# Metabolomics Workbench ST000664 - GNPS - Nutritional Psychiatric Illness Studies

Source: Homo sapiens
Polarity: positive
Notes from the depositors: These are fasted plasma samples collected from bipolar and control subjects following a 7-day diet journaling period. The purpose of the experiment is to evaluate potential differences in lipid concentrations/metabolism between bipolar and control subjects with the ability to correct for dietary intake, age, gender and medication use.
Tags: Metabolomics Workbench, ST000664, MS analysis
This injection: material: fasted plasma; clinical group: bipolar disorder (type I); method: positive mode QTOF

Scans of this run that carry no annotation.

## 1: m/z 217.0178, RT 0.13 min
54.9849,8.2;
55.0530,7.3;
83.0467,6.2;
98.9704,100.0;
155.0585,10.2;
157.0095,19.3;
158.0021,72.1;
173.0721,14.0;
175.9685,6.7;
176.0129,9.9

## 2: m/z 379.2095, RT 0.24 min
149.0145,35.1;
154.9223,8.5;
172.9333,7.7;
196.9299,9.8;
214.9406,100.0;
232.9514,11.7;
256.9507,24.5;
256.9796,8.3;
258.9428,34.2;
318.9740,7.0

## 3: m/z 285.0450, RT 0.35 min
71.0328,33.4;
73.0328,10.9;
88.0610,17.9;
90.0574,4.8;
105.0831,2.6;
150.9592,6.3;
177.0341,67.3;
179.0311,100.0;
192.9886,42.4

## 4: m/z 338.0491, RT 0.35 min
71.0383,26.2;
73.0359,9.7;
88.0647,21.1;
90.0610,4.9;
124.0406,2.8;
141.0747,2.9;
177.0429,100.0;
179.0412,97.9;
232.0432,13.6;
285.0437,16.5

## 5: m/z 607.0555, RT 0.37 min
244.9539,100.0

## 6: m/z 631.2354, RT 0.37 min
244.9490,11.9;
299.1386,71.2;
301.1140,10.2;
315.0948,9.4;
399.1587,7.2;
513.2117,35.7;
571.2192,15.7;
613.2200,20.2;
614.2455,8.4;
631.2375,100.0

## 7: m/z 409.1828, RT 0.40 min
112.8965,8.9;
114.8937,13.7;
136.9409,6.2;
210.8764,2.8;
212.8694,8.0;
234.9184,3.3;
268.8314,2.7;
308.8490,3.6;
310.8469,23.7;
409.1825,100.0

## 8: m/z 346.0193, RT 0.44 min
115.1246,6.0;
172.9878,4.7;
242.0117,3.9;
256.0305,5.9;
258.0395,3.9;
284.0193,11.5;
286.0008,4.7;
300.0207,5.0;
302.0294,20.3;
346.0190,100.0

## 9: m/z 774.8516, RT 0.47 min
218.9434,28.2;
234.9147,43.0;
300.9443,40.6;
316.9204,55.1;
480.9187,29.5;
578.8898,37.8;
594.8757,16.4;
676.8486,29.2;
714.7695,30.0;
774.8486,100.0

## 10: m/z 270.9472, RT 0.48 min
59.0651,1.9;
112.8943,3.5;
131.0386,9.0;
270.9471,100.0

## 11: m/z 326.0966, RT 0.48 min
175.1320,8.3;
178.0701,6.9;
195.0911,19.3;
207.0916,51.5;
221.1037,11.6;
235.0924,41.9;
283.0594,39.5;
309.2084,8.2;
309.2263,26.5;
326.0943,100.0

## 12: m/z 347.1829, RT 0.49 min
115.1241,6.0;
116.1288,7.1;
138.9441,5.3;
141.1045,5.9;
172.9884,5.3;
249.0485,7.8;
285.0287,7.5;
286.9901,6.3;
303.0306,21.1;
347.1837,100.0

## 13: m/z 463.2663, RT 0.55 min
88.0769,11.2;
292.1978,2.5;
293.1807,2.3;
302.1832,4.3;
376.2588,100.0;
463.2668,97.6

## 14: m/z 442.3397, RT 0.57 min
59.0517,7.2;
117.0922,5.7;
175.1323,12.2;
221.1082,12.0;
253.0807,41.9;
279.0980,8.5;
371.2856,6.1;
384.1732,100.0;
384.2037,5.6;
425.3126,49.7

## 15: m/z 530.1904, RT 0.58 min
268.1021,4.8;
326.0925,5.3;
341.1108,50.7;
342.0916,3.6;
342.1047,1.8;
409.1370,7.9;
471.1510,12.8;
512.1755,13.3;
512.1948,6.7;
530.1934,100.0

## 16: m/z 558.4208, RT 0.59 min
59.0513,8.0;
115.0755,2.7;
117.0923,12.7;
172.2099,4.8;
175.1313,18.1;
233.1735,6.2;
291.2231,8.1;
465.3416,5.4;
541.3910,53.1;
558.4131,100.0

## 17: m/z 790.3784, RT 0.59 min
387.1767,8.5;
404.2023,4.2;
414.2138,99.2;
415.2174,100.0

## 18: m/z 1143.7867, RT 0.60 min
376.2585,57.6;
393.2849,100.0;
751.5070,29.7;
768.5334,80.5;
1143.7809,16.7

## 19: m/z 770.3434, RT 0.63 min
376.2590,61.6;
377.2615,100.0;
378.2650,52.8;
384.1720,20.6;
393.2846,28.3;
394.2885,49.8;
395.2898,28.0;
752.4910,2.3;
753.5142,13.2

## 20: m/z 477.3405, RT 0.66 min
100.1097,9.4;
101.1210,7.1;
119.0844,2.6;
303.1841,8.2;
317.1081,2.1;
376.2606,53.5;
377.2442,9.1;
377.2639,48.7;
378.2666,100.0;
416.2076,4.8

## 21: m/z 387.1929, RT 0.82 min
83.0509,4.2;
175.0158,41.5;
227.0484,3.1;
231.0790,8.1;
275.0692,11.8;
313.1219,7.3;
314.1219,20.9;
331.1305,100.0;
370.1862,28.8;
387.1937,99.7

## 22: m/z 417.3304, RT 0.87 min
59.0642,49.0;
120.0955,18.2;
145.1132,5.3;
195.0330,52.6;
287.0944,11.3;
337.3160,16.3;
357.1874,12.6;
382.2518,8.7;
400.2589,13.3;
417.3346,100.0

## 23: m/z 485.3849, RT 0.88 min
122.1079,16.4;
281.2509,15.0;
291.2806,13.5;
404.3698,16.0;
432.3535,24.8;
443.2341,100.0;
450.3591,19.0;
450.3866,12.6;
467.3813,32.2;
468.3826,17.2

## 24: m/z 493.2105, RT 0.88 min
175.0135,20.1;
275.0626,14.7;
313.1133,7.9;
331.1286,22.2;
377.0893,19.4;
395.1058,39.7;
433.1620,17.3;
451.1638,100.0;
457.3244,4.7;
493.2172,90.5

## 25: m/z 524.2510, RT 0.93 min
331.1303,14.5;
377.0920,6.7;
387.1913,10.2;
395.1004,19.8;
433.1529,6.7;
451.1628,100.0;
507.2245,5.2;
524.2530,7.4

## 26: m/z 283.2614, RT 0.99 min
91.0572,9.1;
96.9516,14.2;
102.9688,9.9;
114.9616,100.0;
153.1239,16.9;
171.0240,35.0;
227.0857,39.1;
247.2446,25.2;
265.2484,13.1;
283.2630,28.6

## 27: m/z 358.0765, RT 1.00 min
98.9780,3.2;
139.0565,2.5;
183.0233,5.1;
209.0266,7.4;
210.0365,91.5;
256.9641,33.6;
274.9732,3.9;
322.0986,23.8;
341.0948,45.8;
358.0785,100.0

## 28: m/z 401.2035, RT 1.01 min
59.0628,42.4;
222.1131,2.3;
239.1324,2.9;
240.1309,5.4;
289.0732,3.6;
296.9559,7.0;
301.1589,2.3;
341.1021,2.5;
356.1684,11.2;
401.1985,100.0

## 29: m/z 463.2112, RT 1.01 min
59.0623,23.6;
376.2579,3.8;
377.0766,1.2;
380.9838,1.3;
381.0975,1.3;
391.1245,1.3;
403.1251,1.3;
430.0904,1.3;
446.1214,1.7;
463.2103,100.0

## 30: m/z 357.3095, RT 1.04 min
59.0623,100.0;
59.0864,3.4;
190.9461,3.0;
192.8915,9.2;
279.9568,14.7

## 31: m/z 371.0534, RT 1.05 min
59.0639,100.0;
175.0158,33.8;
195.0319,48.1;
232.9837,26.0;
259.0698,22.8;
268.2660,13.9;
293.0022,34.0;
310.9922,22.5;
315.1330,62.9;
371.0578,35.5

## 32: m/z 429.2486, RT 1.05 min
59.0627,25.6;
59.0723,4.3;
195.0340,2.6;
371.0522,21.5;
383.3234,10.9;
411.3339,3.8;
429.2535,100.0

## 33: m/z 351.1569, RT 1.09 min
133.0306,7.1;
165.0697,9.1;
193.0626,63.8;
231.0807,16.1;
233.0577,17.2;
259.0763,21.6;
277.0856,100.0;
295.0949,9.4;
311.0114,6.7;
351.1586,31.2

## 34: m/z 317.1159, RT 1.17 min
98.9755,14.2;
214.9526,9.0;
254.2545,8.3;
256.9630,99.3;
264.2362,9.6;
274.9785,11.9;
282.2430,13.3;
282.2636,14.5;
300.2695,8.6;
317.1148,100.0

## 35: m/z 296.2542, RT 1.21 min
57.0724,3.2;
121.0272,2.4;
149.0235,100.0;
205.0853,10.3;
279.1595,17.1;
296.2555,15.4

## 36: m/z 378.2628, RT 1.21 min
83.0864,14.3;
100.1133,100.0;
255.9798,11.8;
256.9653,29.6;
257.9670,33.3;
279.0939,30.5;
296.2520,19.5;
343.2897,6.8;
361.2158,7.0;
378.2610,74.6

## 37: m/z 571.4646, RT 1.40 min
59.0618,12.8;
104.1088,8.2;
105.1050,5.8;
184.0723,46.1;
185.0758,11.2;
195.0295,10.5;
371.2123,6.0;
372.2346,12.0;
553.3524,8.8;
571.4595,100.0

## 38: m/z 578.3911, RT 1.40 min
104.1078,3.1;
184.0728,11.4;
451.1614,2.8;
502.3258,6.8;
520.3376,100.0;
561.2696,2.5;
578.3866,11.0

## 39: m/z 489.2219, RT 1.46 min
59.0636,40.0;
105.0694,3.2;
195.0364,7.3;
237.0859,5.8;
295.1393,3.4;
303.2280,3.3;
429.0077,7.8;
429.1401,7.6;
454.3818,10.5;
489.2271,100.0

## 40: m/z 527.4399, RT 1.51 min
59.0636,27.0;
89.0623,3.0;
219.1714,1.7;
327.1985,3.5;
328.2007,4.5;
386.2714,3.6;
467.2085,4.4;
468.2790,2.9;
510.4007,3.4;
527.4409,100.0

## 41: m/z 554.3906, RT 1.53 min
184.0733,51.2;
478.3314,3.3;
496.3372,100.0;
519.4054,4.1;
554.3912,13.9

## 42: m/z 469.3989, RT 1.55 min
291.2311,21.0;
309.2416,6.1;
349.1671,21.9;
349.3464,11.0;
367.3541,15.4;
397.3454,16.1;
405.3703,7.4;
415.3548,95.2;
433.3661,100.0;
451.3728,17.5

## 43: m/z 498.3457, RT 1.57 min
86.0973,1.5;
125.0001,2.3;
184.0729,40.3;
185.0764,19.2;
186.0774,14.7;
372.9666,1.6;
417.3710,1.5;
480.3344,5.1;
481.3830,1.6;
498.3428,100.0

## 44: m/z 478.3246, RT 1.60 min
263.2362,6.4;
306.2811,7.3;
321.0209,10.1;
337.2719,100.0;
405.1244,10.6;
417.2386,9.3;
419.2575,8.4;
460.2823,53.9;
461.1839,22.0;
476.7978,6.1

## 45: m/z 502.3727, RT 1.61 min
121.0657,2.8;
133.0878,4.6;
165.0916,3.4;
247.2041,4.5;
291.2321,7.8;
359.2057,20.0;
361.2702,2.9;
443.2728,13.8;
485.3458,47.1;
502.3673,100.0

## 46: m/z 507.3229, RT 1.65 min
104.1086,8.1;
184.0728,13.9;
195.0360,5.6;
313.2781,6.1;
459.2496,14.5;
462.2855,3.3;
478.3210,10.3;
496.3349,49.4;
497.3383,3.1;
507.3258,100.0

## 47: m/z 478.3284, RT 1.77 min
183.0435,9.1;
229.0031,19.7;
230.0040,5.7;
380.1145,5.0;
405.1197,5.1;
433.1550,12.8;
435.1698,5.2;
436.1701,41.6;
461.1839,38.0;
478.3298,100.0

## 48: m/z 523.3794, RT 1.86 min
86.0979,4.6;
104.1082,22.4;
105.1114,6.3;
125.0005,5.9;
184.0737,100.0;
185.0770,27.3;
340.2938,5.4;
446.2718,2.2;
505.3470,49.6;
521.6833,2.8

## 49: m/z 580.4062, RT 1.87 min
104.1082,3.4;
184.0735,11.8;
504.3443,6.1;
522.3539,100.0;
580.4080,11.6

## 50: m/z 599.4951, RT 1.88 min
59.0631,23.6;
195.0397,2.8;
319.1939,36.5;
337.2091,5.5;
539.4509,1.1;
541.3866,1.1;
599.4968,100.0

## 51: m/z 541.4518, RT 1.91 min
104.1088,23.9;
219.1753,34.5;
281.2476,58.0;
317.2684,24.9;
481.1696,30.1;
504.3457,26.9;
505.4264,52.7;
506.4300,24.9;
523.4379,84.0;
541.4466,100.0

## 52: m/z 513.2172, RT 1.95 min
148.8886,1.8;
232.9818,13.3;
250.9897,6.0;
319.1935,8.8;
457.1496,87.5;
496.3992,3.1;
513.2179,100.0

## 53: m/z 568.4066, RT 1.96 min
104.1076,3.9;
184.0728,28.0;
492.3399,4.6;
509.2627,3.7;
510.3523,100.0;
568.4036,12.0

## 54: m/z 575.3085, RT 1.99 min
59.0633,10.8;
125.0951,3.2;
321.1911,2.5;
515.2239,7.8;
515.2332,9.3;
517.3933,8.1;
533.3210,1.6;
533.3406,1.6;
557.4750,5.0;
575.3002,100.0

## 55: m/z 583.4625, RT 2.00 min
195.0367,19.2;
297.1226,10.5;
303.2253,100.0;
321.2234,4.8;
371.0544,16.0;
389.0717,7.3;
523.2382,7.2;
523.3063,6.2;
525.3588,9.3;
565.3998,8.5

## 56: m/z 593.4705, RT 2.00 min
195.0331,14.5;
279.2321,14.0;
399.2370,16.6;
443.3547,6.8;
533.3369,22.2;
535.3704,8.7;
557.4597,17.0;
558.4592,31.5;
575.4631,66.1;
593.4728,100.0

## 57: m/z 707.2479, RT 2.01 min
217.0149,3.5;
232.9809,7.9;
324.9017,7.0;
427.0116,97.7;
445.0224,18.3;
457.1505,44.3;
513.1842,2.3;
513.2163,31.2;
622.4048,3.1;
707.2485,100.0

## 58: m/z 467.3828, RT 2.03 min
59.0635,40.1;
404.3571,28.7;
409.3770,6.4;
414.3309,14.7;
414.3538,16.2;
431.3569,14.8;
432.3353,6.5;
432.3558,13.7;
450.3673,13.8;
467.3818,100.0

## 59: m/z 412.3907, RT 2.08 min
59.0626,70.4;
100.1125,6.3;
149.0232,3.5;
217.0179,21.5;
218.0218,22.5;
232.9809,9.9;
293.0052,11.9;
311.0203,2.9;
352.0274,3.6;
412.3899,100.0

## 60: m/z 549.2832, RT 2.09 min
59.0625,12.1;
104.1067,3.6;
184.0719,11.3;
185.0741,3.3;
195.0338,3.3;
435.1637,3.5;
489.2304,3.2;
490.2353,5.4;
531.3571,5.1;
549.2847,100.0

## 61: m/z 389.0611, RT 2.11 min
116.9681,32.7;
134.9795,5.0;
195.0363,100.0;
371.0542,20.2;
389.0647,7.6

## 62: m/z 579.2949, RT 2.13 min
59.0625,16.2;
195.0382,1.1;
213.0494,2.2;
259.0146,1.6;
355.2180,1.2;
465.1768,10.6;
477.1133,1.8;
519.2493,1.7;
523.2311,1.8;
579.2944,100.0

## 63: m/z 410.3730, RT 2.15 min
59.0631,56.0;
149.0232,17.2;
279.1621,1.7;
352.3256,2.1;
393.2286,5.7;
393.2724,1.4;
393.3225,1.8;
410.3745,100.0

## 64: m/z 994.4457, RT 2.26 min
377.0907,22.2;
433.1512,43.3;
489.2157,100.0;
506.2421,38.0;
865.2709,4.1;
865.2960,5.7;
865.3475,4.3;
921.3544,8.0;
977.4183,9.0;
994.4429,38.3

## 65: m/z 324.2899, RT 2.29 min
113.0611,7.3;
173.1458,4.4;
191.1813,13.2;
195.0382,4.6;
289.1441,4.2;
289.1803,10.6;
289.2538,12.0;
307.1961,12.3;
307.2623,12.0;
324.2866,100.0

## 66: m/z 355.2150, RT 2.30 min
295.1942,100.0;
313.2050,19.1;
355.2193,10.4

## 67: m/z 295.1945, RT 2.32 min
56.9684,1.8;
72.9616,0.9;
114.9494,0.7;
116.9674,4.1;
134.9795,1.4;
195.0352,10.3;
196.0444,0.8;
237.0810,9.7;
239.1300,0.9;
295.1944,100.0

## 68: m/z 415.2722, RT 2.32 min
295.1937,100.0;
296.1965,2.4;
313.2046,21.4;
355.2171,17.4;
373.2247,3.8

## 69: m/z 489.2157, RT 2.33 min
117.0142,4.4;
147.0210,7.7;
148.8899,2.9;
232.9840,23.2;
250.9950,7.6;
294.9952,12.5;
321.0288,28.9;
377.0911,54.7;
433.1524,27.6;
489.2216,100.0

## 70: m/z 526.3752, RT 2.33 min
86.0976,2.3;
124.9999,2.0;
184.0732,32.6;
185.0767,14.9;
186.0763,9.7;
327.2007,6.9;
445.4042,2.0;
508.3712,1.6;
509.4154,3.4;
526.3769,100.0

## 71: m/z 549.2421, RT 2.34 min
148.8917,3.8;
232.9823,22.9;
250.9912,7.8;
293.0028,6.6;
489.2220,100.0;
489.3218,2.6;
507.2266,8.3;
532.2731,6.4;
549.2422,3.0

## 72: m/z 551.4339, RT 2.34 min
59.0619,2.1;
294.9970,2.6;
295.1934,100.0;
313.2048,19.3;
491.2250,4.3;
551.4333,64.1

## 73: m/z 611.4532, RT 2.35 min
295.1946,100.0;
313.2058,19.6;
355.2186,12.1;
540.4516,2.1;
551.4282,94.2;
558.4654,2.0;
569.4512,2.5;
576.4725,4.3;
594.4658,2.4;
611.4509,23.4

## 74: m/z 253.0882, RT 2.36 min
59.0634,39.8;
88.9368,3.1;
114.9510,2.4;
116.9681,60.6;
134.9803,4.7;
152.9901,2.6;
195.0370,100.0;
253.0920,12.3

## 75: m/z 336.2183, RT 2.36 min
295.1950,100.0;
313.2003,10.9;
313.2093,3.2;
336.2141,15.7

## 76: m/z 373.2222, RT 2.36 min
263.2399,4.0;
264.2455,10.6;
295.1971,100.0;
296.1892,5.6;
313.1846,4.3;
313.2012,12.0;
338.2967,13.5;
355.2236,21.5;
356.3119,7.7;
373.2233,3.1

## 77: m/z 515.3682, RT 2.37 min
247.1662,17.9;
259.0587,6.0;
265.1756,20.6;
273.1778,9.6;
291.1875,5.9;
295.2063,3.7;
411.1616,11.4;
455.1818,5.1;
498.4068,8.3;
515.3612,100.0

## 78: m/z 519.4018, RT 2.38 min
239.1622,5.9;
295.1859,15.3;
434.1619,10.6;
459.1932,29.3;
459.2125,8.8;
460.2562,9.1;
501.3824,19.0;
502.2044,3.8;
502.2329,9.5;
519.3998,100.0

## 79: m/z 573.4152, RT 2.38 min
195.0369,11.8;
317.1870,3.8;
379.2365,2.1;
453.1841,35.7;
471.1923,9.3;
513.2144,4.1;
513.2417,4.2;
513.3151,2.4;
514.2789,2.4;
573.4128,100.0

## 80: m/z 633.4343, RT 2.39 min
295.1985,2.7;
355.2164,3.5;
377.1992,15.8;
551.4307,2.5;
571.2067,2.5;
571.5913,2.5;
573.3552,4.7;
573.4146,100.0;
591.4301,19.2;
633.4432,94.4

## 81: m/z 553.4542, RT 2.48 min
59.0624,27.5;
184.0732,4.6;
195.0377,4.9;
359.2329,3.2;
433.1776,3.5;
450.2599,3.1;
497.3348,5.0;
517.4479,5.1;
535.3989,3.4;
553.4532,100.0

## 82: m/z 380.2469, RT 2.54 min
170.9941,2.1;
251.0461,3.3;
321.2096,100.0;
322.2151,6.1;
339.1819,4.3;
339.2201,13.7;
380.2469,29.1

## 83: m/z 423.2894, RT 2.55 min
184.0727,6.6;
240.0996,3.2;
282.1645,21.3;
321.2099,28.3;
322.2126,100.0;
323.2226,6.6;
339.2167,3.3;
340.2224,13.0;
382.2365,14.0;
423.2912,14.2

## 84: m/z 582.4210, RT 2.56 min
104.1072,2.3;
184.0731,11.7;
300.2888,3.9;
506.3578,7.5;
524.3701,100.0;
582.4232,10.2

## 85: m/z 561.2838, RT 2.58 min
59.0627,12.3;
321.2162,1.7;
441.1490,2.2;
479.1913,3.9;
491.2042,1.9;
501.2602,3.4;
501.2706,2.0;
543.4620,1.6;
544.3474,1.4;
561.2844,100.0

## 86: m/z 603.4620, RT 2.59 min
321.2104,100.0;
339.2212,15.0;
603.4645,69.8

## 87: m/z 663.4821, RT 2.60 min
321.2102,98.0;
322.2131,2.5;
339.2216,15.8;
380.2439,2.8;
381.2348,10.6;
603.4620,100.0

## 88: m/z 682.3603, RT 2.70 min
184.0714,2.3;
337.0195,0.7;
525.1958,3.6;
581.2389,11.8;
622.3467,1.2;
637.3026,22.1;
637.3438,1.2;
659.2830,3.3;
659.3033,0.9;
682.3571,100.0

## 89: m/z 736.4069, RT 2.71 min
83.0872,1.1;
100.1129,11.5;
581.2380,1.0;
637.2944,0.8;
736.4059,100.0

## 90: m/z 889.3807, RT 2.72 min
59.0628,7.6;
195.0365,34.6;
253.0891,100.0;
659.2843,3.0;
695.3561,27.7;
831.3428,3.7;
889.3881,20.7

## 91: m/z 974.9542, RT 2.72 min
581.2408,14.1;
637.2979,100.0;
638.3013,13.3;
639.3162,10.9;
640.3188,5.4;
654.3331,13.7;
655.3372,2.9;
659.2867,70.2;
966.4445,2.7;
974.9576,43.3

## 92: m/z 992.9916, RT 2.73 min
525.1848,2.5;
581.2368,15.2;
637.3026,100.0;
638.2902,3.4;
654.3267,16.2;
695.3556,71.8;
696.3621,3.3;
992.9986,7.5

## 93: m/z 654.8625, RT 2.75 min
337.0230,5.5;
393.0853,5.6;
469.1159,3.1;
525.1778,16.4;
526.1813,4.9;
581.2402,56.2;
582.2440,22.9;
637.3024,100.0;
638.3069,61.5

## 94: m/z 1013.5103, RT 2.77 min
376.3197,13.7;
637.2985,100.0;
638.3259,12.3;
654.3170,12.5;
695.3328,21.5;
695.3596,63.7;
736.4103,64.8;
893.2601,23.5;
974.9404,72.0;
1013.5012,14.7

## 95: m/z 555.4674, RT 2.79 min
59.0629,27.5;
207.0371,3.8;
223.0641,3.9;
281.0507,4.8;
282.0537,3.6;
355.0678,10.8;
356.0722,15.7;
371.1054,6.8;
372.1033,17.1;
555.4733,100.0

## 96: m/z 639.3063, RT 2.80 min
337.0231,1.7;
338.0257,2.0;
394.0871,2.4;
395.0905,1.7;
471.1204,2.1;
526.1864,5.3;
527.1866,11.8;
582.2456,9.5;
583.2474,43.3;
639.3087,100.0

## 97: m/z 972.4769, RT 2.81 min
525.1740,2.0;
581.2451,15.5;
581.2643,2.1;
637.3010,100.0;
638.3234,2.2;
654.3264,17.4;
654.3559,3.7;
972.4714,18.6

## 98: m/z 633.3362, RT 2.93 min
59.0625,11.6;
353.1957,1.9;
355.2163,1.4;
429.1600,1.5;
489.2708,1.3;
571.1934,1.4;
573.1393,2.1;
615.4467,1.5;
616.3818,1.5;
633.3427,100.0

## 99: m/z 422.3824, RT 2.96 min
71.0877,4.0;
89.0611,8.3;
133.0865,5.4;
151.0982,19.7;
301.2684,6.9;
319.2850,100.0;
321.2128,16.2;
387.3484,4.6;
405.3560,35.5;
422.3810,36.5

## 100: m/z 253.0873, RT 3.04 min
59.0629,38.9;
88.9376,2.6;
116.9682,64.5;
134.9773,4.4;
152.9882,2.5;
195.0357,100.0;
253.0900,10.9

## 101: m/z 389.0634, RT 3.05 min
116.9677,27.4;
134.9788,4.6;
152.9884,2.1;
195.0357,100.0;
371.0533,19.8;
389.0634,8.5

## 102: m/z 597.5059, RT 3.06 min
59.0623,20.8;
281.2477,31.9;
317.2685,17.7;
455.1245,17.9;
455.1420,27.2;
544.4695,22.3;
561.4814,24.9;
562.4881,100.0;
579.4963,48.4;
580.4985,21.4

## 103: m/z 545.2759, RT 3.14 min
144.9425,2.0;
165.0324,3.9;
183.0428,16.2;
229.0019,38.1;
379.1031,11.3;
435.1675,100.0;
545.2783,38.0

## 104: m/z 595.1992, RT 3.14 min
59.0631,51.1;
279.2263,10.8;
391.3485,17.0;
401.1846,33.5;
414.9513,7.9;
524.4426,11.8;
560.4601,40.6;
577.4835,6.2;
578.4878,15.5;
595.1956,100.0

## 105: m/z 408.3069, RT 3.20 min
133.0836,11.1;
149.0249,42.6;
195.1229,38.3;
221.1749,57.2;
250.1796,96.9;
266.1749,25.0;
362.2864,10.2;
391.3320,51.4;
406.2802,23.0;
408.3096,100.0

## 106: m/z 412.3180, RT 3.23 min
89.0611,7.9;
100.1119,6.3;
217.0166,100.0;
218.0217,92.3;
232.9830,19.7;
275.2574,58.0;
292.0129,7.8;
293.0025,21.6;
352.0430,15.2;
395.2902,6.7

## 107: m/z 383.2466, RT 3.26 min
309.2130,2.8;
323.2242,100.0;
324.2253,2.5;
341.2350,18.7

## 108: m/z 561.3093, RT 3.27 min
217.0170,100.0;
367.2834,13.9;
501.2818,2.4;
561.3104,25.5

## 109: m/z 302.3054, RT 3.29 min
57.0737,11.9;
95.0898,61.6;
189.0093,43.4;
249.1798,37.4;
257.2443,38.0;
267.1772,25.8;
285.1914,13.3;
285.2093,26.7;
285.2791,100.0

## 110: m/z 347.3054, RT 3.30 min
57.0710,7.0;
71.0867,19.7;
75.0310,10.8;
81.0678,8.4;
98.9862,12.4;
153.1355,21.2;
153.1462,11.5;
195.0347,39.1;
287.2269,42.2;
329.2932,100.0

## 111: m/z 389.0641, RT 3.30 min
116.9670,28.8;
134.9764,4.5;
195.0351,100.0;
329.2416,6.7;
371.0535,19.2;
389.0615,8.7

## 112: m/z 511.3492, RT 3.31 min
59.0647,29.2;
105.1089,6.7;
184.0701,7.5;
469.3620,6.0;
511.3514,100.0

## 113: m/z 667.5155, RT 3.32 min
309.2118,16.8;
323.2260,44.5;
324.2242,1.4;
327.2178,4.7;
341.2351,11.4;
383.2469,8.0;
607.4932,39.5;
625.5036,6.0;
665.3724,1.4;
667.5165,100.0

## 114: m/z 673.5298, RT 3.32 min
315.2283,2.4;
329.2413,100.0;
367.2796,16.5;
389.2506,2.2;
389.2684,2.3;
613.4985,7.3;
631.5176,4.4;
673.5286,62.9

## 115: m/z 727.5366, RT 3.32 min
309.2104,17.0;
323.2256,22.3;
341.2315,6.1;
383.2475,12.1;
443.2666,23.1;
607.4972,23.9;
625.5144,5.2;
667.5143,100.0;
685.5359,6.2;
727.5406,11.5

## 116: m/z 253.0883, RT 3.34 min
59.0632,41.1;
88.9379,3.2;
114.9519,2.2;
116.9683,73.3;
134.9793,5.5;
152.9884,2.6;
195.0363,100.0;
253.0894,9.3

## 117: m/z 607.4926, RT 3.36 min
165.0909,2.3;
323.2240,100.0;
341.2348,27.8;
359.2476,5.5;
413.2671,6.5;
413.2893,3.7;
431.3962,3.1;
547.2397,6.2;
549.3441,4.2;
607.4968,87.7

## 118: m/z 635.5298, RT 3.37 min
59.0623,6.5;
195.0366,6.1;
232.9836,5.3;
329.2441,14.4;
351.0557,7.1;
355.2116,5.0;
441.3270,8.4;
517.2526,29.0;
575.3100,15.5;
635.5211,100.0
